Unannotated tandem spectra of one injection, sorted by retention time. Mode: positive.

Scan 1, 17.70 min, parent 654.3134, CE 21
72.0605 ... 19
88.1121 ... 100
94.0314 ... 22
109.8993 ... 20
315.3655 ... 18
380.2405 ... 19
435.5316 ... 17
525.6663 ... 18
559.1967 ... 23

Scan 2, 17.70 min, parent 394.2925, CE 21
61.0352 ... 34
71.0856 ... 37
150.0266 ... 61
152.0315 ... 41
169.0402 ... 34
209.1170 ... 100
261.8758 ... 40
329.6806 ... 33
336.8829 ... 37
394.2976 ... 53

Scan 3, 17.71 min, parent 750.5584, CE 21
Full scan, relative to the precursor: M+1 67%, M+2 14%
88.1120 ... 100
750.5579 ... 59

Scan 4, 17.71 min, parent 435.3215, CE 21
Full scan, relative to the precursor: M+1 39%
86.0595 ... 30
90.0529 ... 27
98.0965 ... 27
139.1462 ... 29
151.8976 ... 24
202.0655 ... 56
223.1106 ... 36
435.3249 ... 100

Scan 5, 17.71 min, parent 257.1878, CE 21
76.9655 ... 1
151.9234 ... 1
188.1248 ... 1
195.0128 ... 3
233.7841 ... 1
257.1875 ... 100

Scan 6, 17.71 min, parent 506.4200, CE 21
54.9990 ... 43
102.1277 ... 100
116.1071 ... 65
199.8738 ... 42
311.1283 ... 49
393.6912 ... 56

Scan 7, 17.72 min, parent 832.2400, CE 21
149.0455 ... 6
217.8165 ... 6
221.0848 ... 14
281.0519 ... 11
299.0618 ... 17
355.0697 ... 52
365.4111 ... 8
415.0362 ... 17
822.4271 ... 7
832.2390 ... 100

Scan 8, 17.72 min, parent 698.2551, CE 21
99.9196 ... 21
144.8314 ... 23
202.0599 ... 25
221.0849 ... 41
239.0944 ... 33
295.1032 ... 24
369.1208 ... 29
422.2724 ... 23
440.2723 ... 21
698.2544 ... 100

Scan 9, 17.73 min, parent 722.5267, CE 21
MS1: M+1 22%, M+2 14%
148.1409 ... 3
176.8591 ... 2
271.3127 ... 2
495.2658 ... 8
551.3284 ... 24
607.3893 ... 26
663.4529 ... 30
697.6302 ... 2
718.1547 ... 3
722.5267 ... 100

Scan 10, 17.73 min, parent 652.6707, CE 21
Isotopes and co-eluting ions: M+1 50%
88.1120 ... 100
204.2086 ... 19
299.3045 ... 20
347.3142 ... 20
476.3834 ... 18

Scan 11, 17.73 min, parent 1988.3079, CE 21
193.0755 ... 96
699.7935 ... 96
1052.8575 ... 90
1906.1180 ... 100

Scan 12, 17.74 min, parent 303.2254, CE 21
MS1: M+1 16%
50.9880 ... 9
54.9623 ... 7
61.0510 ... 10
68.0886 ... 8
81.9404 ... 10
102.1276 ... 100
112.8725 ... 8
154.1428 ... 9
205.7583 ... 8
258.2867 ... 9

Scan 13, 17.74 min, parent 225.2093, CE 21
88.1119 ... 13
100.1120 ... 74
102.1277 ... 100
211.2554 ... 7

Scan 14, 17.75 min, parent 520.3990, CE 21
71.0743 ... 77
102.1275 ... 100
163.9883 ... 81
211.8382 ... 66
310.7327 ... 75
311.1454 ... 86
409.3615 ... 85
492.9088 ... 93

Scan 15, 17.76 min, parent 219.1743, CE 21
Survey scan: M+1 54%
65.9412 ... 2
142.1262 ... 2
151.1743 ... 2
219.1742 ... 100

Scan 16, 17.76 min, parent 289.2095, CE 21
53.9202 ... 11
88.1120 ... 100
259.1518 ... 9
271.7540 ... 11

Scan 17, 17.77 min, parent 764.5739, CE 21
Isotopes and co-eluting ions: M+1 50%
102.1277 ... 100
764.5739 ... 35

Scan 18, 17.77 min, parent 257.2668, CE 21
133.0354 ... 1
194.0107 ... 1
195.0129 ... 3
196.0051 ... 2
202.0885 ... 2
231.9378 ... 1
257.2669 ... 100

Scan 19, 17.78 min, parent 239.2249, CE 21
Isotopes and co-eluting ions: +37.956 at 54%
72.8800 ... 7
84.0285 ... 6
102.1277 ... 100

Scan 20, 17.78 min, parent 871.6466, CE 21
102.1278 ... 13
199.8791 ... 11
209.2010 ... 100
434.9900 ... 11
871.6486 ... 15

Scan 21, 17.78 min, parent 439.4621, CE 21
61.0189 ... 93
66.0571 ... 82
79.9487 ... 83
114.1003 ... 95
233.8429 ... 87
295.2447 ... 90
412.0514 ... 88
425.9030 ... 100

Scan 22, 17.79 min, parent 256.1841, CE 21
194.0092 ... 4
256.1840 ... 100

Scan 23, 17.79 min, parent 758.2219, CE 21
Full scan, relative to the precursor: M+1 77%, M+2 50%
149.0449 ... 10
281.0508 ... 16
299.0613 ... 25
341.0172 ... 7
355.0696 ... 18
359.0277 ... 9
415.0369 ... 12
429.0883 ... 14
503.1053 ... 15
758.2213 ... 100

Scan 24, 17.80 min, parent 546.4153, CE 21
76.9984 ... 34
156.1384 ... 100
246.0133 ... 33
517.0085 ... 35

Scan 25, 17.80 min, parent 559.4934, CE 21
170.1542 ... 100
214.1587 ... 38
285.6901 ... 35
326.0032 ... 38
359.0273 ... 38
415.1207 ... 37

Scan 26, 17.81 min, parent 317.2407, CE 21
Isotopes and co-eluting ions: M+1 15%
50.9480 ... 9
102.1277 ... 100
108.8925 ... 9
122.8635 ... 11
124.0624 ... 10
134.1050 ... 9
203.8954 ... 10

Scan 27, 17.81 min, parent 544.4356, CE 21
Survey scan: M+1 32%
60.9223 ... 71
101.0423 ... 72
154.1589 ... 80
158.9640 ... 66
167.9938 ... 96
183.0743 ... 64
227.0831 ... 100
257.8812 ... 64
394.4296 ... 59
530.4962 ... 68

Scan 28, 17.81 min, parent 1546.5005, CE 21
154.8257 ... 76
189.1681 ... 79
242.6133 ... 74
450.2607 ... 88
478.2690 ... 85
900.9561 ... 100
914.7369 ... 82

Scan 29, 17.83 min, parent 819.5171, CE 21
110.0784 ... 53
156.1750 ... 100
188.8427 ... 52
616.7016 ... 62
624.7582 ... 57

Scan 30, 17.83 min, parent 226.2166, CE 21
59.9456 ... 2
86.0965 ... 6
100.1122 ... 7
102.1280 ... 4
103.1315 ... 3
126.1277 ... 8
154.1588 ... 3
166.1590 ... 6
184.1699 ... 2
226.2166 ... 100

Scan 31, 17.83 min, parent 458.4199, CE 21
77.9273 ... 87
149.0534 ... 79
154.0066 ... 76
157.8392 ... 77
171.1188 ... 79
211.9386 ... 83
294.7358 ... 100
310.2610 ... 95
366.4505 ... 88

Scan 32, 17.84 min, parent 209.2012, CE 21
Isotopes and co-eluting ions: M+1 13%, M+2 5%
149.0233 ... 4
167.0336 ... 1
209.2010 ... 100

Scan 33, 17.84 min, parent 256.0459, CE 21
125.1072 ... 8
194.0092 ... 66
256.0459 ... 100

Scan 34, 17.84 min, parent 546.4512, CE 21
85.0410 ... 58
156.1382 ... 100
186.1598 ... 51
299.6753 ... 50
313.2919 ... 55
446.6920 ... 47

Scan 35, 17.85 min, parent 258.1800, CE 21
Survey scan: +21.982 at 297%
54.8986 ... 3
74.0058 ... 3
184.0019 ... 3
196.0048 ... 7
258.1791 ... 100

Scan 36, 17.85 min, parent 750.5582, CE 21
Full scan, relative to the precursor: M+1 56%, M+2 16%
88.1120 ... 100
750.5583 ... 60

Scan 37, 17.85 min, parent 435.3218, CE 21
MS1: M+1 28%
64.9779 ... 24
114.9764 ... 26
355.3624 ... 24
435.3246 ... 100

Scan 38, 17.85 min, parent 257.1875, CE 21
97.0949 ... 1
108.0467 ... 1
195.0123 ... 2
257.1876 ... 100

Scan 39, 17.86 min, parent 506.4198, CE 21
88.1123 ... 54
98.0160 ... 53
102.1279 ... 72
116.1071 ... 100
184.1978 ... 53
240.9435 ... 53
452.2541 ... 64

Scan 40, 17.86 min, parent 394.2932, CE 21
72.9096 ... 24
149.0235 ... 27
150.0269 ... 30
151.0280 ... 35
156.8233 ... 24
209.1171 ... 100
291.1321 ... 27
376.9810 ... 24

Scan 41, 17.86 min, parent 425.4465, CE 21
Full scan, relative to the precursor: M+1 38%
54.3561 ... 77
58.4372 ... 77
64.6570 ... 81
75.8516 ... 100
76.9545 ... 80
81.2200 ... 85
117.5785 ... 75
160.1812 ... 78

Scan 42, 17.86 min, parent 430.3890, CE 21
60.0808 ... 28
64.9775 ... 19
83.9909 ... 9
158.9641 ... 100
360.0280 ... 16
389.0860 ... 11
430.3886 ... 26

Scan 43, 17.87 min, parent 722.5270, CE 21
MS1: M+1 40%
91.9400 ... 3
221.1191 ... 3
247.0817 ... 3
283.7209 ... 2
495.2652 ... 9
551.3288 ... 18
607.3890 ... 31
608.3904 ... 2
663.4539 ... 37
722.5265 ... 100

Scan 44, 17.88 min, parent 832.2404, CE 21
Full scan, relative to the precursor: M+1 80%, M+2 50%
168.1752 ... 9
170.1900 ... 11
198.9107 ... 9
221.0849 ... 10
281.0523 ... 13
299.0622 ... 23
355.0699 ... 87
359.0293 ... 9
429.0873 ... 15
832.2383 ... 100

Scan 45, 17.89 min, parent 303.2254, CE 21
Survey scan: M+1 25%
83.0378 ... 7
102.1276 ... 100
186.0808 ... 6
211.8941 ... 6
262.2511 ... 6
262.8099 ... 6
268.9111 ... 6
289.1887 ... 6
296.8032 ... 7

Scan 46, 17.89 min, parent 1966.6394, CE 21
187.2832 ... 94
244.6925 ... 91
441.6963 ... 88
1218.5837 ... 100

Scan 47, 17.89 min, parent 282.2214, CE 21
69.9902 ... 4
145.9929 ... 4
282.2215 ... 100

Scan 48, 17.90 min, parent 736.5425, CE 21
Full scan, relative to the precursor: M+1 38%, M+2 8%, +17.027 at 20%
92.1084 ... 3
94.1297 ... 3
124.1586 ... 3
320.1421 ... 3
545.8926 ... 3
551.3278 ... 9
607.3903 ... 12
663.4533 ... 11
666.0958 ... 3
736.5425 ... 100

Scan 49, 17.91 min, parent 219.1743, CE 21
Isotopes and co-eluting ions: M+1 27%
125.9794 ... 3
177.0917 ... 3
219.1743 ... 100

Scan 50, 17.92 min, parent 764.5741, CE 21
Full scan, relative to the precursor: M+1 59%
102.1276 ... 100
764.5740 ... 34

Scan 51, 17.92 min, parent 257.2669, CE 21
54.0552 ... 1
74.0612 ... 1
103.9388 ... 1
156.0166 ... 1
163.0902 ... 1
194.0090 ... 1
195.0124 ... 3
196.0051 ... 1
251.2594 ... 1
257.2668 ... 100

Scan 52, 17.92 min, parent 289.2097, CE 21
69.0092 ... 13
88.1120 ... 100
121.9429 ... 12
187.8153 ... 10
256.2038 ... 11

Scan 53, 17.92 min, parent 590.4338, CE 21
102.1276 ... 100
110.1453 ... 12
152.9131 ... 17
203.0852 ... 77
394.4312 ... 14
457.9519 ... 13
474.2927 ... 12
590.4279 ... 24

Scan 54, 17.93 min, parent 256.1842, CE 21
88.0756 ... 1
125.1075 ... 1
194.0092 ... 5
256.1841 ... 100

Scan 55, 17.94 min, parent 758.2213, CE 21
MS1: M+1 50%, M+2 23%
203.0853 ... 19
281.0521 ... 14
299.0619 ... 39
341.0183 ... 14
355.0694 ... 18
359.0283 ... 19
415.0367 ... 20
429.0878 ... 17
503.1060 ... 13
758.2207 ... 100

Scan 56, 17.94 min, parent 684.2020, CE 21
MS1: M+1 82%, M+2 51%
221.0845 ... 5
225.0430 ... 9
239.0951 ... 9
281.0510 ... 6
341.0185 ... 15
355.0697 ... 27
359.0282 ... 25
429.0885 ... 36
563.3060 ... 5
684.2026 ... 100

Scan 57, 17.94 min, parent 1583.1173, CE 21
187.4633 ... 73
204.4113 ... 68
252.6683 ... 74
268.3957 ... 74
318.8598 ... 83
331.3395 ... 72
362.3904 ... 70
613.8297 ... 86
814.8344 ... 76
1311.9553 ... 100

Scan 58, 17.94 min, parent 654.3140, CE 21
86.5049 ... 17
88.1120 ... 100
95.1579 ... 18
97.8373 ... 16
126.5241 ... 16
141.2237 ... 18
142.7760 ... 19
196.4807 ... 17
202.0656 ... 34
282.4913 ... 19

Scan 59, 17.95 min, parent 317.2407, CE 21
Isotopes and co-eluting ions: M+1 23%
65.0695 ... 8
102.1277 ... 100
283.1296 ... 8

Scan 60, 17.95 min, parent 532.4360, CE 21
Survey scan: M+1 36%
76.0835 ... 33
132.1145 ... 30
142.1226 ... 100
243.9597 ... 33
298.0304 ... 33
409.0813 ... 36

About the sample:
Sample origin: Homo sapiens; human cytomegalovirus
Acquired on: Thermo Orbitrap Exploris 240
Preparation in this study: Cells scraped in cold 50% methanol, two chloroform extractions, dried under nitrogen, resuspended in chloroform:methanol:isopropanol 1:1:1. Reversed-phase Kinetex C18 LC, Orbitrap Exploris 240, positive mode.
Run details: dose: 100 ug/mL; method: positive mode, reversed phase C18; treatment: HCMV infection with phosphonoacetic acid; strain: primary human foreskin fibroblasts (HFF); time: 72 hours post infection; material: cultured primary fibroblast cells
Dataset: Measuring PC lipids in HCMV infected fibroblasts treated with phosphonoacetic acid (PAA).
